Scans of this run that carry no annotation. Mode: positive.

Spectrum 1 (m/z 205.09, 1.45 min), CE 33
strong (>30%): 188.06
medium (5-30%): 170.04 186.00 187.09

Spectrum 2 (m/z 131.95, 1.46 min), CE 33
strong (>30%): 85.94
medium (5-30%): 132.00

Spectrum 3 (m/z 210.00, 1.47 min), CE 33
strong (>30%): 192.95
medium (5-30%): 174.98 177.93

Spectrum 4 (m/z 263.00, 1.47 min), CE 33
strong (>30%): 131.96
medium (5-30%): 216.13 231.04
weak (<5%): 86.01 172.90 186.89 217.01 245.15 249.09

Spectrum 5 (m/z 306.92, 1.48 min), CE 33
strong (>30%): 176.03
medium (5-30%): 131.97
weak (<5%): 130.00 288.99

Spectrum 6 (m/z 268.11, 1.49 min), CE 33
strong (>30%): 135.89
weak (<5%): 136.94

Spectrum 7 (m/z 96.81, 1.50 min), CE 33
strong (>30%): 96.90
weak (<5%): 54.94

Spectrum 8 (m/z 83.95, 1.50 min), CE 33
strong (>30%): 83.90
weak (<5%): 83.09

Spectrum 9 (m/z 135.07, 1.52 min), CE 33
strong (>30%): 88.86
weak (<5%): 134.95

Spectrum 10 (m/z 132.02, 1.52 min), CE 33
strong (>30%): 85.84
weak (<5%): 131.97

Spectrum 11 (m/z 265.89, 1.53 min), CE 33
strong (>30%): 175.97 190.01 219.07 220.03 234.09 247.18 248.08 249.10 251.06 257.11 257.74
medium (5-30%): 136.07 187.08 206.11

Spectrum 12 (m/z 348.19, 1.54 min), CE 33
strong (>30%): 135.94 330.02
medium (5-30%): 136.99 185.01 212.99
weak (<5%): 118.83 268.05 331.15

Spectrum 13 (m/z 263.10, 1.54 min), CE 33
strong (>30%): 114.92 132.10 173.01 231.04 245.09
medium (5-30%): 85.86 133.03 187.03 202.12 216.92 227.16 230.21 248.43 249.04

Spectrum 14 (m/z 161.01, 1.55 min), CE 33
strong (>30%): 143.97
medium (5-30%): 105.89 106.90 132.01 161.05
weak (<5%): 117.85 129.98 132.95 142.97 146.03

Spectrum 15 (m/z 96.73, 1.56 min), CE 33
strong (>30%): 96.83
weak (<5%): 68.80

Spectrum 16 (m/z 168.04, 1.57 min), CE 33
strong (>30%): 150.99

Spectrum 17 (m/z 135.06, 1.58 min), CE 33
strong (>30%): 88.84
medium (5-30%): 134.95

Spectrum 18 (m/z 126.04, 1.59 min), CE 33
strong (>30%): 108.97
medium (5-30%): 125.88

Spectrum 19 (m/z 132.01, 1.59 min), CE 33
strong (>30%): 85.89 131.90
weak (<5%): 112.94 113.98

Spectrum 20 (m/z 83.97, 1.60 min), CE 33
strong (>30%): 83.87
weak (<5%): 83.10

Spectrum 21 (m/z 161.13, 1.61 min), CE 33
strong (>30%): 143.97
medium (5-30%): 105.78 106.88 132.09 142.92 161.02
weak (<5%): 117.99 130.02 133.01 141.92 145.95

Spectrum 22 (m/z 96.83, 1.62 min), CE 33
strong (>30%): 96.90
weak (<5%): 68.96

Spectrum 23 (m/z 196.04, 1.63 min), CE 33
strong (>30%): 163.83
medium (5-30%): 162.85 177.16 178.10 181.69
weak (<5%): 179.06 186.09

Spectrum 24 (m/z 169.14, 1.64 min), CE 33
strong (>30%): 151.96
medium (5-30%): 123.00
weak (<5%): 141.13 150.96

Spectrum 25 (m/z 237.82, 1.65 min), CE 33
strong (>30%): 185.12 213.08
medium (5-30%): 71.84 147.01 186.11 214.14 226.17 228.84
weak (<5%): 83.85 129.03 130.05 219.48 221.00

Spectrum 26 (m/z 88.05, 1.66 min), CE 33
strong (>30%): 87.96
weak (<5%): 71.01

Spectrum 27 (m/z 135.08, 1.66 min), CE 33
strong (>30%): 88.88
medium (5-30%): 134.99
weak (<5%): 88.26

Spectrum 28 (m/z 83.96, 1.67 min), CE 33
strong (>30%): 83.92
weak (<5%): 82.99

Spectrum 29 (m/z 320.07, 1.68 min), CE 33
strong (>30%): 140.97
medium (5-30%): 108.82 267.12 303.08
weak (<5%): 179.97 302.44

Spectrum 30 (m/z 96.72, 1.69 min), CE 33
strong (>30%): 97.01
weak (<5%): 68.85

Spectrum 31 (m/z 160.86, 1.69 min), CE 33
strong (>30%): 144.00
medium (5-30%): 87.93 105.95 107.01 131.92 143.12 161.02
weak (<5%): 128.85 130.08 133.06 141.98 146.09

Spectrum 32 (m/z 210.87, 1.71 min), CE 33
strong (>30%): 192.94
medium (5-30%): 174.93 177.96 193.87
weak (<5%): 165.94

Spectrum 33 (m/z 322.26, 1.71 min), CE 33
strong (>30%): 305.34
medium (5-30%): 146.11 155.05 177.06 234.22 248.08 265.21 304.58 306.42
weak (<5%): 111.95 129.12 235.17 249.25 251.09

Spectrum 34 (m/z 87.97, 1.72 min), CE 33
strong (>30%): 87.91
weak (<5%): 70.89

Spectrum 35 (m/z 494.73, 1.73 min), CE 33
strong (>30%): 398.46 425.00 431.06 436.97 480.75
medium (5-30%): 226.10 244.14 392.85 399.34 474.11 477.33 480.03 481.62 482.69

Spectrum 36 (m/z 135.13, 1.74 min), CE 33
strong (>30%): 89.01
medium (5-30%): 134.93
weak (<5%): 88.13

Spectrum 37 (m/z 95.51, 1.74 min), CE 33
strong (>30%): 67.07

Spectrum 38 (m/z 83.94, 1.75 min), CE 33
strong (>30%): 83.81

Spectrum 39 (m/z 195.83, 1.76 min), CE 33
strong (>30%): 163.96
medium (5-30%): 152.93 163.03 177.07 178.05 181.62
weak (<5%): 179.13 186.13

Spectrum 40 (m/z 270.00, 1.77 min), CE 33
strong (>30%): 252.96
weak (<5%): 251.09

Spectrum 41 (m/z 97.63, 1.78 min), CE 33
strong (>30%): 97.84
weak (<5%): 54.77 67.03 68.90 70.09 78.98

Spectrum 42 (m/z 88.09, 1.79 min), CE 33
strong (>30%): 87.95
weak (<5%): 71.00

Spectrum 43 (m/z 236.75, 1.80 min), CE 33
strong (>30%): 105.94 163.16 218.16 219.18 220.08
medium (5-30%): 87.98 158.97 176.18 189.99 191.02 200.03 201.07 204.01 208.12

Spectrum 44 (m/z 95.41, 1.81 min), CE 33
strong (>30%): 66.95

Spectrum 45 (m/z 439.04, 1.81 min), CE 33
strong (>30%): 220.13
medium (5-30%): 174.05

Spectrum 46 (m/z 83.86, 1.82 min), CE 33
strong (>30%): 83.85
weak (<5%): 73.96

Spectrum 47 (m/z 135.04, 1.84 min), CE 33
strong (>30%): 88.97
medium (5-30%): 135.18
weak (<5%): 106.85

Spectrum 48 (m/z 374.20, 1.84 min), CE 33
strong (>30%): 198.02
medium (5-30%): 123.99 179.95
weak (<5%): 199.07

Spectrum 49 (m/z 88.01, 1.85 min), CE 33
strong (>30%): 87.94
weak (<5%): 71.01

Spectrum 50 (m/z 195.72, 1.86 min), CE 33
strong (>30%): 163.83
medium (5-30%): 162.84 177.14 178.07
weak (<5%): 179.07 181.82

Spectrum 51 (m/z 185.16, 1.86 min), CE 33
strong (>30%): 133.94
medium (5-30%): 167.02
weak (<5%): 109.85 166.13 167.99

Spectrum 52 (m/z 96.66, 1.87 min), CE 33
strong (>30%): 96.88
weak (<5%): 68.93

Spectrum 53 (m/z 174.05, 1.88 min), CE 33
strong (>30%): 127.05 128.04
medium (5-30%): 126.05 157.01
weak (<5%): 156.04

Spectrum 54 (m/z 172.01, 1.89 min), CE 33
strong (>30%): 125.02 125.96
medium (5-30%): 124.22
weak (<5%): 152.95 153.99 154.98

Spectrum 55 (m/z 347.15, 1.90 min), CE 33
strong (>30%): 173.19 174.18
medium (5-30%): 172.26 175.20
weak (<5%): 127.11 128.07

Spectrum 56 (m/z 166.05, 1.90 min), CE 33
strong (>30%): 119.96
weak (<5%): 149.04

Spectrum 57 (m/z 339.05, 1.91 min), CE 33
strong (>30%): 166.10 173.08
medium (5-30%): 119.97 167.05 172.34 174.19
weak (<5%): 126.99

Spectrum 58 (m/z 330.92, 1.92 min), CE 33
strong (>30%): 166.03
medium (5-30%): 119.97

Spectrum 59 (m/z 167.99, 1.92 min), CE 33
strong (>30%): 120.87
medium (5-30%): 119.92
weak (<5%): 122.03 149.94

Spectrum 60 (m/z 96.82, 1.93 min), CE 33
strong (>30%): 97.00
weak (<5%): 54.60

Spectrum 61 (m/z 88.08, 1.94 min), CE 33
strong (>30%): 87.89
weak (<5%): 86.93

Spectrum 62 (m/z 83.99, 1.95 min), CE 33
strong (>30%): 83.88

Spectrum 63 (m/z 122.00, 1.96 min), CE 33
strong (>30%): 104.91
medium (5-30%): 121.98

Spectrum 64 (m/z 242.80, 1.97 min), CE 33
strong (>30%): 121.90
medium (5-30%): 104.99
weak (<5%): 196.13

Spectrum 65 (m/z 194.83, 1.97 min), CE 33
strong (>30%): 105.02 121.96 161.82 162.96
medium (5-30%): 122.92 134.15 135.09 136.07 147.88 166.00 166.99 176.06 177.11
weak (<5%): 138.12

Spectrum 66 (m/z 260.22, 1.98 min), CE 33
strong (>30%): 242.23 243.16

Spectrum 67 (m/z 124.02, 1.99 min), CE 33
strong (>30%): 105.83
weak (<5%): 106.98

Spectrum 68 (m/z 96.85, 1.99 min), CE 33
strong (>30%): 96.79
weak (<5%): 95.04

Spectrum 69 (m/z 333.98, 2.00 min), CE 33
strong (>30%): 154.96
medium (5-30%): 136.93 316.69
weak (<5%): 180.01

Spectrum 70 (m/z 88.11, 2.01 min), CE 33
strong (>30%): 87.93
medium (5-30%): 86.91

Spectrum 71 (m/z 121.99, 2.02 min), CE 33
strong (>30%): 104.92
medium (5-30%): 121.97

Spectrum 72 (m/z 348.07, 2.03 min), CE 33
strong (>30%): 168.88
medium (5-30%): 180.05 313.14 329.11 330.24 330.86
weak (<5%): 124.97

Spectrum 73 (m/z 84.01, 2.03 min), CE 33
strong (>30%): 83.88

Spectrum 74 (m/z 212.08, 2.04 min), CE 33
strong (>30%): 194.98
medium (5-30%): 193.18 193.99

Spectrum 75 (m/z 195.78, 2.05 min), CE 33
strong (>30%): 163.91
medium (5-30%): 88.97 121.95 133.09 162.93 177.20 178.08 181.57
weak (<5%): 120.90 178.94

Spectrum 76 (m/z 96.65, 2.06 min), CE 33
strong (>30%): 96.87
weak (<5%): 68.92

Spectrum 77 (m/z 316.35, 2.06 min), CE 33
strong (>30%): 216.19
medium (5-30%): 176.19 217.14
weak (<5%): 159.01 184.13 260.08

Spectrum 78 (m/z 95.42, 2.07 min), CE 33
strong (>30%): 66.98

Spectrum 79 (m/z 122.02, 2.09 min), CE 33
strong (>30%): 104.82
medium (5-30%): 122.02

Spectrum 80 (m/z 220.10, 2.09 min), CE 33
strong (>30%): 89.88 202.09
medium (5-30%): 184.05
weak (<5%): 71.92 115.91 174.02

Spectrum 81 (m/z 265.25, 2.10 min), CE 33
strong (>30%): 177.07 248.18
medium (5-30%): 89.02 113.97 115.09 152.04 206.15 249.25
weak (<5%): 97.97 178.09 207.23

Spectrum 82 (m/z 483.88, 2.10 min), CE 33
strong (>30%): 265.24 465.38
medium (5-30%): 251.17 264.19 283.25 313.98 354.24 395.39 405.29 423.53 437.00 451.13 464.40 466.41

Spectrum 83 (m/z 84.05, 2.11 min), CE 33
strong (>30%): 83.87

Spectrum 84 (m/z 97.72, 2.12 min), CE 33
strong (>30%): 97.94
weak (<5%): 54.87 68.84 69.97

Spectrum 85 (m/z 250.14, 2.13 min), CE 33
strong (>30%): 83.80
medium (5-30%): 135.92
weak (<5%): 81.90

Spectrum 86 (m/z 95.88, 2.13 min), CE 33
strong (>30%): 95.93
weak (<5%): 66.77

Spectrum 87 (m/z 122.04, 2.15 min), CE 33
strong (>30%): 104.85 122.02

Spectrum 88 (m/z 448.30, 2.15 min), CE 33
strong (>30%): 259.19 284.23 301.25 302.13 319.22 406.29 430.24
medium (5-30%): 260.24 277.31 320.30 388.41 407.44 413.18 431.24

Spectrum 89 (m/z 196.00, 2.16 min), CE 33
strong (>30%): 163.92
medium (5-30%): 163.07 178.14 181.70
weak (<5%): 177.08 179.16

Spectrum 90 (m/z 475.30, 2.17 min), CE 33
strong (>30%): 242.19 243.08 260.19 344.14 458.53
medium (5-30%): 216.16 422.43 457.49
weak (<5%): 197.29 261.32 327.39 345.17 440.34 456.82

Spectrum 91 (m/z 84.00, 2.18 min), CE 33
strong (>30%): 83.89

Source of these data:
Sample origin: Nicotiana tabacum
Run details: material: leaf; strain: White Burley; method: LC-MS positive ion mode, Thermo LTQ
Study: M-CMV infected Nicotiana tabacum
Accession: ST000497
